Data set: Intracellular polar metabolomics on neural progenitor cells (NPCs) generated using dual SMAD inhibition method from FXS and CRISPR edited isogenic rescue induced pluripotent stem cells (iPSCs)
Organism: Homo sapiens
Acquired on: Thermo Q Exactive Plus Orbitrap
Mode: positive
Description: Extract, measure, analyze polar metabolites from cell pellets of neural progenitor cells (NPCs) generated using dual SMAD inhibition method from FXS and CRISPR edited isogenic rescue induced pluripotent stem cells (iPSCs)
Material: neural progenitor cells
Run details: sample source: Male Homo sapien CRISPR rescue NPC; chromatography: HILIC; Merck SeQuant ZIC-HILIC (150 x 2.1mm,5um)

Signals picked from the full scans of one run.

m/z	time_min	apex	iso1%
345.224	6.67	9.3e4	-
87.056	6.67	7.2e4	-
160.034	6.69	6.7e5	-
138.052	6.69	4.8e5	-
368.166	6.69	3.5e5	-
378.132	6.69	3.4e5	-
98.060	6.69	3.1e5	-
327.158	6.69	2.7e5	-
280.186	6.69	1.6e5	-
240.588	6.69	1.3e5	-
380.111	6.69	1.3e5	-
222.123	6.69	1.0e5	-
172.097	6.69	9.0e4	-
220.925	6.69	8.8e4	-
80.050	6.72	2.5e5	-
71.063	6.72	2.2e5	-
384.143	6.72	2.0e5	-
310.107	6.72	2.0e5	-
222.112	6.72	1.5e5	-
138.055	6.72	1.2e5	-
390.147	6.72	1.1e5	-
270.144	6.72	1.1e5	-
315.205	6.72	7.7e4	-
92.037	6.74	3.7e5	-
142.086	6.74	1.7e5	-
222.116	6.74	1.2e5	-
434.176	6.74	1.1e5	-
171.109	6.74	8.9e4	-
116.082	6.76	7.0e5	-
116.062	6.76	5.2e5	-
211.105	6.76	3.4e5	-
140.068	6.76	3.4e5	-
283.132	6.76	3.2e5	-
111.044	6.76	2.5e5	-
126.091	6.76	2.5e5	-
166.134	6.76	1.5e5	-
214.099	6.76	1.5e5	-
174.128	6.76	1.4e5	-
216.084	6.76	1.4e5	-
124.076	6.76	1.3e5	-
142.105	6.76	1.1e5	-
140.126	6.76	1.1e5	-
124.040	6.76	9.9e4	-
215.102	6.76	9.6e4	-
381.079	6.76	9.2e4	-
124.047	6.76	8.9e4	-
83.050	6.76	8.7e4	-
203.175	6.79	6.6e5	-
180.102	6.79	6.4e5	-
87.044	6.79	3.8e5	-
198.112	6.79	3.4e5	-
252.048	6.79	2.4e5	-
125.107	6.79	1.9e5	-
179.118	6.79	1.8e5	-
268.186	6.79	1.8e5	-
105.122	6.79	1.6e5	-
162.091	6.79	1.4e5	-
210.123	6.79	1.3e5	-
237.196	6.79	1.3e5	-
252.191	6.79	1.2e5	-
158.040	6.79	1.2e5	-
160.097	6.79	1.2e5	-
133.076	6.79	1.1e5	-
121.076	6.79	1.1e5	-
208.108	6.79	9.7e4	-
114.078	6.79	8.6e4	-
228.134	6.79	8.1e4	-
169.072	6.79	7.8e4	-
226.045	6.81	3.9e5	-
255.154	6.81	2.5e5	-
179.154	6.81	2.3e5	-
167.154	6.81	2.2e5	-
230.149	6.81	2.2e5	-
216.123	6.81	2.0e5	-
161.165	6.81	1.9e5	-
225.144	6.81	1.6e5	-
190.122	6.81	1.5e5	-
185.128	6.81	1.5e5	-
209.092	6.81	1.5e5	-
264.191	6.81	1.4e5	-
247.106	6.81	1.3e5	-
178.086	6.81	1.0e5	-
209.149	6.81	8.2e4	-
388.228	6.81	7.3e4	-
128.118	6.83	4.2e5	-
137.079	6.83	3.6e5	-
128.071	6.83	3.3e5	-
99.092	6.83	3.1e5	-
288.202	6.83	3.0e5	-
121.065	6.83	2.2e5	-
153.138	6.83	1.8e5	-
228.101	6.83	1.6e5	-
246.112	6.83	1.5e5	-
156.077	6.83	1.3e5	-
277.104	6.83	1.1e5	-
284.206	6.83	9.1e4	-
200.139	6.83	7.8e4	-
127.106	6.83	7.4e4	-
225.131	6.86	2.8e5	-
95.049	6.86	2.5e5	-
